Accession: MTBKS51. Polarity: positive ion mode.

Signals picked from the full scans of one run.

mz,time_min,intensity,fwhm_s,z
474.378,17.71,1.1e2,13,-
713.593,17.71,9.2e1,16,-
1021.865,17.71,6.3e1,7,-
951.759,17.71,5.7e1,4,-
967.798,17.71,5.7e1,12,-
982.821,17.71,4.8e1,4,-
654.565,17.72,1.3e2,8,-
488.393,17.72,1.2e2,26,-
525.403,17.72,1.2e2,7,-
668.572,17.72,1.2e2,6,-
724.612,17.72,9.0e1,6,-
436.372,17.72,8.2e1,7,-
381.317,17.72,7.7e1,13,-
963.801,17.72,5.7e1,5,-
759.580,17.72,5.5e1,5,-
656.543,17.72,1.6e2,4,-
558.470,17.72,1.5e2,10,-
655.538,17.72,1.4e2,14,-
553.432,17.72,1.3e2,4,-
687.566,17.72,1.3e2,3,-
397.340,17.72,1.3e2,14,-
745.566,17.72,8.2e1,6,-
448.364,17.72,8.1e1,11,-
420.329,17.72,7.9e1,3,-
927.752,17.72,7.4e1,4,-
1005.833,17.72,7.1e1,8,-
1019.835,17.72,5.9e1,6,-
993.826,17.72,5.5e1,5,-
569.565,17.72,5.4e1,4,-
518.440,17.73,1.6e2,8,-
555.451,17.73,1.6e2,6,-
703.539,17.73,1.3e2,5,-
685.569,17.73,1.3e2,6,-
676.637,17.73,1.2e2,4,-
502.407,17.73,1.1e2,7,-
497.460,17.73,1.1e2,9,-
683.557,17.73,1.1e2,4,-
731.585,17.73,9.5e1,3,-
408.337,17.73,9.0e1,4,-
472.364,17.73,6.7e1,4,-
1049.873,17.73,6.4e1,8,-
739.618,17.73,5.9e1,5,-
367.311,17.73,5.5e1,4,-
612.519,17.74,1.6e2,5,-
626.534,17.74,1.5e2,4,-
616.558,17.74,1.3e2,5,-
417.305,17.74,1.3e2,6,-
610.611,17.74,1.2e2,5,-
711.600,17.74,9.9e1,10,-
725.601,17.74,9.0e1,4,-
732.556,17.74,7.2e1,5,-
719.523,17.74,6.9e1,4,-
961.779,17.74,6.5e1,5,-
413.367,17.74,6.3e1,7,-
979.800,17.74,6.0e1,8,1
1071.925,17.74,5.1e1,6,-
1083.918,17.74,4.9e1,4,-
702.538,17.75,1.4e2,7,-
335.271,17.75,1.2e2,4,-
415.294,17.75,9.3e1,7,-
383.327,17.75,7.7e1,7,-
427.382,17.75,7.6e1,2,-
969.814,17.75,7.0e1,3,-
1055.892,17.75,6.6e1,5,-
1015.855,17.75,6.3e1,4,-
1023.870,17.75,6.3e1,6,-
1075.913,17.75,5.0e1,4,-
512.403,17.76,1.5e2,16,-
409.342,17.76,1.5e2,27,-
653.541,17.76,1.5e2,4,-
663.631,17.76,6.9e1,5,-
322.289,17.76,6.6e1,9,-
965.776,17.76,6.6e1,5,-
790.589,17.76,6.6e1,4,-
530.442,17.77,1.5e2,4,-
423.351,17.77,1.4e2,12,-
643.536,17.77,1.4e2,11,-
539.510,17.77,1.4e2,3,-
411.353,17.77,1.1e2,15,-
526.512,17.77,1.1e2,5,-
664.662,17.77,1.1e2,4,-
637.528,17.77,1.0e2,3,-
666.674,17.77,7.4e1,7,-
1011.844,17.77,6.5e1,6,-
983.815,17.77,6.3e1,8,-
1039.866,17.77,5.8e1,5,-
641.532,17.77,1.6e2,7,-
480.422,17.77,1.6e2,11,-
625.522,17.77,1.5e2,4,-
443.329,17.77,1.5e2,31,-
478.410,17.77,1.5e2,6,-
395.328,17.77,1.3e2,40,-
671.559,17.77,1.3e2,7,-
509.368,17.77,7.9e1,4,-
716.548,17.77,7.5e1,4,-
1069.911,17.77,6.5e1,4,-
492.428,17.78,1.5e2,3,-
618.574,17.78,1.5e2,4,-
431.325,17.78,1.5e2,27,-
476.396,17.78,1.5e2,9,-
